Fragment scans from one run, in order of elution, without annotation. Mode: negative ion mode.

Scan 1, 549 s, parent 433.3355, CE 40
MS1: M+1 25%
* 59.0125;100
* 140.0710;12
* 147.0050;10
* 301.8037;14

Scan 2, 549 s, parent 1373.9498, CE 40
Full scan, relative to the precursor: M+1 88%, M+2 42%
* 96.9684;6
* 152.9949;57
* 227.2015;39
* 253.2174;62
* 255.2327;14
* 281.2489;58
* 363.1941;7
* 389.2094;11
* 391.2262;3
* 407.2207;3
* 417.2422;8
* 617.4193;7
* 643.4350;5
* 645.4514;28
* 671.4670;28
* 673.4849;4
* 699.4957;5
* 1373.9481;100

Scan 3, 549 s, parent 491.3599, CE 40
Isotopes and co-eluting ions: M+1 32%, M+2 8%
* 72.0290;50
* 113.0775;53
* 208.9549;55
* 215.7541;62
* 269.7359;64
* 301.7782;100
* 301.8121;67
* 457.8760;54

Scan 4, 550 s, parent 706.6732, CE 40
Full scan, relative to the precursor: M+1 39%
* 93.4168;51
* 276.4067;47
* 301.8081;100
* 490.4538;50

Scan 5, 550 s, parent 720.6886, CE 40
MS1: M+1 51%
* 59.0126;100
* 186.9338;6
* 295.7495;4
* 301.7781;16
* 660.6671;7

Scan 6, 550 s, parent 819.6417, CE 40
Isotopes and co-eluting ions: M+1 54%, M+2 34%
* 62.9551;14
* 105.0422;14
* 117.9131;15
* 118.1155;17
* 239.0751;15
* 301.7681;30
* 301.8094;45
* 627.5241;100
* 759.6169;39

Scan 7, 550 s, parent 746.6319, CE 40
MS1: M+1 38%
* 263.8905;59
* 301.7941;100
* 336.3381;64
* 669.7907;79

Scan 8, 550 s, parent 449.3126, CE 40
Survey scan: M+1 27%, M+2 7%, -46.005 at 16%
* 74.7102;29
* 76.3379;23
* 95.8456;28
* 127.3657;25
* 301.7881;100

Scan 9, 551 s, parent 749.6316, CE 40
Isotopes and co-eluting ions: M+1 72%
* 104.9181;26
* 108.8962;20
* 301.7879;100
* 457.0253;25
* 494.2697;25

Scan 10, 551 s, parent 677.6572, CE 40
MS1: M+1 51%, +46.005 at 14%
* 59.0125;100
* 220.0067;48
* 271.7131;42
* 301.7899;63
* 521.5396;45

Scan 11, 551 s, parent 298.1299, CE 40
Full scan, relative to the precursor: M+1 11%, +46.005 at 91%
* 60.9738;33
* 148.9973;4
* 164.0170;5
* 166.0315;24
* 177.9551;4
* 184.0425;100
* 233.1680;4
* 245.7498;5
* 298.1263;6

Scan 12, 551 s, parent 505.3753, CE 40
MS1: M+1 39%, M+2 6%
* 59.0125;100
* 301.7797;4
* 445.3553;7

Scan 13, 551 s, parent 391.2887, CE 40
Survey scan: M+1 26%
* 59.0125;100

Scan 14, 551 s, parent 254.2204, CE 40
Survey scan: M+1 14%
* 52.8115;7
* 66.2845;8
* 70.1833;7
* 254.2212;100

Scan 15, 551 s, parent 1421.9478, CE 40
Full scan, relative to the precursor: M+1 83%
* 134.9844;2
* 152.9949;21
* 157.9916;3
* 214.9505;2
* 227.2012;3
* 253.2174;55
* 254.9455;4
* 279.2335;3
* 281.2487;40
* 310.9718;2
* 389.2119;2
* 829.4404;7
* 1421.9467;100

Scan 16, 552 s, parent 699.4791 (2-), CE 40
* 152.9950;18
* 227.2027;4
* 253.2170;74
* 253.2442;4
* 254.2209;8
* 272.7528;4
* 279.2321;5
* 281.2485;100
* 282.2522;9
* 301.7917;5
* 389.2102;16
* 417.2426;13
* 836.8989;4
* 1117.6831;3

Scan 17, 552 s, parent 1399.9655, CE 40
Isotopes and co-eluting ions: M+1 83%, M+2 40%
* 96.9685;6
* 152.9949;50
* 227.2016;4
* 253.2174;83
* 279.2332;5
* 281.2487;59
* 389.2102;18
* 407.2209;5
* 417.2415;11
* 435.2520;3
* 643.4362;8
* 645.4507;3
* 671.4670;53
* 697.4813;3
* 699.4979;8
* 727.4899;5
* 807.4595;6
* 1399.9635;100

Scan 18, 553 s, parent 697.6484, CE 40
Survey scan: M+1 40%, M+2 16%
* 56.9858;4
* 59.0127;12
* 60.9021;3
* 61.9871;100
* 83.8969;3
* 96.9969;4
* 196.8836;3
* 206.9284;3
* 301.7960;4
* 495.7981;3

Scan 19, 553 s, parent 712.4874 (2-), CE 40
* 152.9951;16
* 253.2172;41
* 253.2443;3
* 279.2331;39
* 281.2488;100
* 282.2533;6
* 301.7641;5
* 301.8075;13
* 389.2112;7
* 415.2257;6
* 417.2419;8
* 580.3651;4
* 1143.7521;3

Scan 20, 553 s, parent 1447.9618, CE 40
* 152.9949;25
* 160.8815;4
* 160.8983;2
* 214.9511;2
* 253.2173;32
* 254.9438;5
* 279.2332;27
* 281.2486;43
* 301.7746;1
* 310.9705;3
* 389.2078;1
* 417.2427;1
* 829.4421;5
* 855.4561;4
* 1447.9623;100

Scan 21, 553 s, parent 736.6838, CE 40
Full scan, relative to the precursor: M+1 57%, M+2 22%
* 59.0125;81
* 190.1376;7
* 237.2209;9
* 257.2050;7
* 301.7976;10
* 369.1776;8
* 377.3770;13
* 420.4211;29
* 676.6615;100

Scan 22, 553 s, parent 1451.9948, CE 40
* 152.9948;48
* 253.2172;19
* 279.2328;52
* 281.2487;48
* 305.2484;9
* 389.2099;3
* 415.2260;11
* 417.2415;7
* 433.2374;3
* 441.2413;2
* 671.4674;9
* 695.4673;4
* 697.4823;37
* 699.4948;4
* 723.4988;10
* 753.5078;3
* 833.4745;3
* 1451.9946;100

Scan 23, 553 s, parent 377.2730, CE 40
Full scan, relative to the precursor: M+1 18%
* 66.8956;47
* 84.0498;52
* 108.9784;48
* 131.9197;49
* 301.7895;100

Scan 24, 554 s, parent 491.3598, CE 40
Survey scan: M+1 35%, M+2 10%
* 57.0659;10
* 301.7964;100
* 352.1496;11
* 387.2075;15
* 387.4790;12

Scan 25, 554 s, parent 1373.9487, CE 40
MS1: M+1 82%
* 96.9690;5
* 152.9950;49
* 170.0754;4
* 227.2014;25
* 253.2174;51
* 255.2335;19
* 281.2488;38
* 301.7833;17
* 350.1638;5
* 363.1965;6
* 389.2121;8
* 391.2291;7
* 617.4224;8
* 645.4551;19
* 671.4698;17
* 673.4826;8
* 699.4941;5
* 1373.9449;100

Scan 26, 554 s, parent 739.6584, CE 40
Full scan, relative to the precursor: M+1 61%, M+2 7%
* 61.9871;100
* 301.7910;5

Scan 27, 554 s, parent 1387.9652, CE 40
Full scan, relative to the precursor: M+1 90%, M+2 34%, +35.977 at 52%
* 96.9686;7
* 152.9946;53
* 227.2020;17
* 241.2166;21
* 253.2174;57
* 267.2342;15
* 269.2493;13
* 281.2488;52
* 301.7632;7
* 301.8047;30
* 389.2093;9
* 417.2454;5
* 522.8849;5
* 645.4489;12
* 659.4645;20
* 671.4673;20
* 685.4857;8
* 1387.9639;100

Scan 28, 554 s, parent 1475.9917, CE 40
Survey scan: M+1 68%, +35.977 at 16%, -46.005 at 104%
* 152.9950;40
* 163.9974;4
* 253.2172;11
* 279.2328;34
* 280.2362;7
* 281.2489;63
* 282.2513;7
* 301.7749;9
* 301.8161;4
* 303.2324;4
* 305.2494;5
* 417.2417;9
* 697.4783;12
* 699.5007;7
* 719.4645;7
* 721.4803;7
* 856.4635;4
* 1475.9879;100

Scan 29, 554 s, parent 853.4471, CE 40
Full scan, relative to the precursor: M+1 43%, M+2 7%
* 61.9871;100
* 240.8017;4
* 415.1758;4
* 484.8696;4
* 486.3425;4
* 514.7458;4
* 546.2787;4

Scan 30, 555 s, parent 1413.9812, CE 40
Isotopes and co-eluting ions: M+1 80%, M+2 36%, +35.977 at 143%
* 152.9949;58
* 157.1079;4
* 157.1207;3
* 253.2174;67
* 267.2329;44
* 281.2486;56
* 295.2651;6
* 301.8011;3
* 389.2117;12
* 399.8670;3
* 403.2259;9
* 417.2427;6
* 671.4672;27
* 685.4817;31
* 727.4975;3
* 741.5142;4
* 807.4580;3
* 1413.9786;100

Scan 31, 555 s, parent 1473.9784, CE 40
* 128.9409;1
* 152.9948;26
* 214.9500;2
* 253.2169;18
* 254.9443;7
* 279.2328;29
* 281.2485;42
* 301.7783;3
* 301.8126;2
* 305.2484;10
* 310.9698;2
* 318.3004;1
* 476.6796;1
* 561.4037;1
* 829.4485;2
* 855.4561;4
* 1473.9783;100

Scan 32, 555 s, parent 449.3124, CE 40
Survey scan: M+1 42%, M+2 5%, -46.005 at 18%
* 57.1906;46
* 61.9925;52
* 179.3974;60
* 301.7896;100
* 343.4056;56

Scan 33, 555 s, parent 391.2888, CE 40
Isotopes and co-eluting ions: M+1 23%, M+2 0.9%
* 59.0125;100

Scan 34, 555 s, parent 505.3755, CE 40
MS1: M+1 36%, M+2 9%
* 59.0125;100
* 301.7825;8
* 445.3562;7

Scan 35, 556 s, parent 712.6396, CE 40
* 78.9582;15
* 89.9922;12
* 137.0547;12
* 152.9946;29
* 253.2177;52
* 279.2341;34
* 281.2486;100
* 282.2523;22
* 300.3168;14
* 301.7895;33
* 389.0399;12
* 398.4737;12

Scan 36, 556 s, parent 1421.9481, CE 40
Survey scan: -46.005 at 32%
* 152.9949;65
* 227.2010;12
* 253.2168;100
* 254.2213;31
* 254.9458;19
* 281.2489;82
* 282.2526;35
* 301.7809;20
* 309.2697;16
* 534.0358;13
* 547.6089;14

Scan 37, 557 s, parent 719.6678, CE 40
* 59.0509;50
* 110.9044;59
* 278.0269;59
* 301.7983;100
* 307.8674;56
* 333.9806;55
* 633.8347;59

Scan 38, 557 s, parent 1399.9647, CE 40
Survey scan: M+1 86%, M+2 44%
* 96.9682;7
* 152.9948;56
* 227.2017;5
* 253.2171;87
* 255.2330;6
* 279.2326;8
* 281.2487;57
* 389.2102;16
* 407.2217;4
* 417.2418;12
* 643.4337;6
* 645.4517;5
* 671.4669;49
* 697.4855;5
* 699.4896;8
* 727.4938;5
* 807.4604;4
* 1399.9637;100

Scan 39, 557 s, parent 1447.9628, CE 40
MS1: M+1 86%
* 134.9843;3
* 152.9948;22
* 160.8829;2
* 214.9507;2
* 253.2179;28
* 254.9445;3
* 279.2331;21
* 281.2487;43
* 301.7770;9
* 301.8185;3
* 305.2457;2
* 310.9700;2
* 417.2425;2
* 671.8358;1
* 827.4305;2
* 829.4379;3
* 855.4536;3
* 1447.9634;100

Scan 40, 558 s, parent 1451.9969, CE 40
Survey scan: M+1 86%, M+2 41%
* 152.9947;57
* 253.2172;36
* 279.2329;36
* 281.2485;72
* 305.2487;20
* 389.2106;6
* 415.2258;7
* 417.2414;10
* 433.2364;2
* 441.2418;5
* 671.4667;16
* 695.4664;9
* 697.4822;23
* 699.4965;10
* 723.4993;17
* 1451.9941;100

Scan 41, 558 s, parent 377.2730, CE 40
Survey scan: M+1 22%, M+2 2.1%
* 61.2069;26
* 277.7591;24
* 301.7858;100
* 333.7953;27

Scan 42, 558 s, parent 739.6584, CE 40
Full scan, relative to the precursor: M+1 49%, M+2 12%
* 61.9871;100

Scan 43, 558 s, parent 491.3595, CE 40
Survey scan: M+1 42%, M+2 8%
* 89.1033;40
* 214.1568;43
* 301.7939;100
* 344.8123;36
* 463.0822;37

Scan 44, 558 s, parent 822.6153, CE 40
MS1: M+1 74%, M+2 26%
* 61.9871;100
* 98.1263;3
* 150.1300;4
* 151.8951;4
* 248.2932;4
* 301.7976;7
* 445.8563;4
* 568.2872;4

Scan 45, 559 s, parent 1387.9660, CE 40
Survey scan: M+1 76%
* 96.9682;6
* 152.9948;48
* 227.2007;19
* 241.2177;17
* 253.2175;29
* 255.2340;7
* 267.2334;27
* 281.2486;53
* 363.1943;5
* 389.2082;6
* 417.2409;8
* 631.4363;5
* 645.4515;9
* 659.4672;13
* 671.4702;12
* 685.4848;11
* 699.4991;4
* 1387.9659;100

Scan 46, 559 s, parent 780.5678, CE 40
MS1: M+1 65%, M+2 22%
* 61.9871;100
* 157.8895;4
* 274.1601;4
* 301.7917;10
* 512.7153;4

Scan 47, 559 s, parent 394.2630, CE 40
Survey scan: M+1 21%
* 59.0127;29
* 61.9870;100
* 170.8780;18
* 230.9291;18
* 288.9941;19
* 301.7986;34

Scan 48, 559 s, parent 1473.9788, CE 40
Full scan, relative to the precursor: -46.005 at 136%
* 108.9654;1
* 134.9843;2
* 152.9949;24
* 214.9513;2
* 253.2172;20
* 254.9438;5
* 279.2328;18
* 281.2489;44
* 301.7877;12
* 305.2487;10
* 357.0141;1
* 390.0625;1
* 417.2451;1
* 855.4646;2
* 881.4720;2
* 1473.9777;100

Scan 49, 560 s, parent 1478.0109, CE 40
* 152.9950;61
* 253.2171;5
* 279.2328;53
* 281.2487;73
* 301.7890;7
* 305.2486;33
* 307.2642;4
* 415.2264;11
* 417.2428;11
* 435.2494;3
* 441.2419;10
* 697.4813;28
* 699.5010;7
* 721.4810;9
* 723.4960;29
* 779.5233;4
* 859.4947;4
* 1478.0093;100

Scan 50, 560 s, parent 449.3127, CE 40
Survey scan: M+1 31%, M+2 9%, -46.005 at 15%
* 242.0098;31
* 301.7727;100
* 301.8141;53
* 381.0767;28

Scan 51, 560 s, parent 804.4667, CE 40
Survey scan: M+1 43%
* 103.1090;11
* 223.8526;9
* 301.7887;12
* 362.8938;9
* 479.4855;100
* 804.4635;45

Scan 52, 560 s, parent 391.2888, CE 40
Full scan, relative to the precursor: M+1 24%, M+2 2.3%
* 59.0125;100

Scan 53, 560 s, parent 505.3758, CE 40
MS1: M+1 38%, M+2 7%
* 59.0125;100
* 301.7922;5
* 331.2687;3
* 445.3557;6

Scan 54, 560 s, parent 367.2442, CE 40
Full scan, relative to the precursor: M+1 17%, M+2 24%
* 106.1314;57
* 260.9261;64
* 301.7989;100
* 309.0139;59

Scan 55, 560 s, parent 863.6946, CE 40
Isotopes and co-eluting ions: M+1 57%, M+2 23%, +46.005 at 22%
* 95.9641;16
* 111.0726;15
* 181.9238;14
* 205.0500;38
* 220.0740;61
* 301.7841;36
* 852.2117;16
* 863.7007;100

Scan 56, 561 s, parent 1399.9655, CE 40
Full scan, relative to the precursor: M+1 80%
* 152.9946;60
* 227.2020;7
* 253.2174;81
* 255.2346;6
* 281.2489;62
* 301.7708;13
* 301.8141;6
* 389.2095;20
* 407.2188;4
* 417.2426;7
* 532.7128;4
* 643.4335;4
* 671.4678;49
* 699.4904;5
* 807.4672;5
* 809.3829;4
* 1330.8726;4
* 1399.9590;100

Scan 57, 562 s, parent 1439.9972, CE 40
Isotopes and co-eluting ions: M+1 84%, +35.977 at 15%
* 152.9950;55
* 253.2176;21
* 267.2330;37
* 279.2330;46
* 281.2486;58
* 295.2649;7
* 301.7838;14
* 403.2263;8
* 415.2225;10
* 417.2430;9
* 671.4647;10
* 683.4656;8
* 685.4823;26
* 697.4833;27
* 699.4957;7
* 711.4999;7
* 741.5033;4
* 1439.9938;100

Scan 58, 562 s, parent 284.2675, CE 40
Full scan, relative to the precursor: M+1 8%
* 83.2397;5
* 140.3001;5
* 141.8636;4
* 149.4299;5
* 215.1053;6
* 284.2679;100

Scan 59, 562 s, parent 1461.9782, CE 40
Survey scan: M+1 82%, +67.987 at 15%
* 134.9844;3
* 152.9950;21
* 204.1380;3
* 253.2177;9
* 254.9449;5
* 267.2326;18
* 279.2327;24
* 281.2484;40
* 301.7845;3
* 539.3973;3
* 595.9532;3
* 646.7289;3
* 1285.1599;4
* 1461.9780;100

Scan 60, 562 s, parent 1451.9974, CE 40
* 152.9949;50
* 253.2174;26
* 277.2170;3
* 279.2332;22
* 281.2487;63
* 301.7892;2
* 305.2484;14
* 389.2082;5
* 415.2246;6
* 417.2416;12
* 435.2514;2
* 441.2397;3
* 671.4651;12
* 695.4684;13
* 697.4843;16
* 699.5001;12
* 723.4995;12
* 1451.9944;100

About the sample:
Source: Homo sapiens
Mass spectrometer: Thermo Q Exactive HF hybrid Orbitrap
Time: 4 days
Treatment: mock infection (DMEM only)
Material: A549 cells
Strain: A549
Project: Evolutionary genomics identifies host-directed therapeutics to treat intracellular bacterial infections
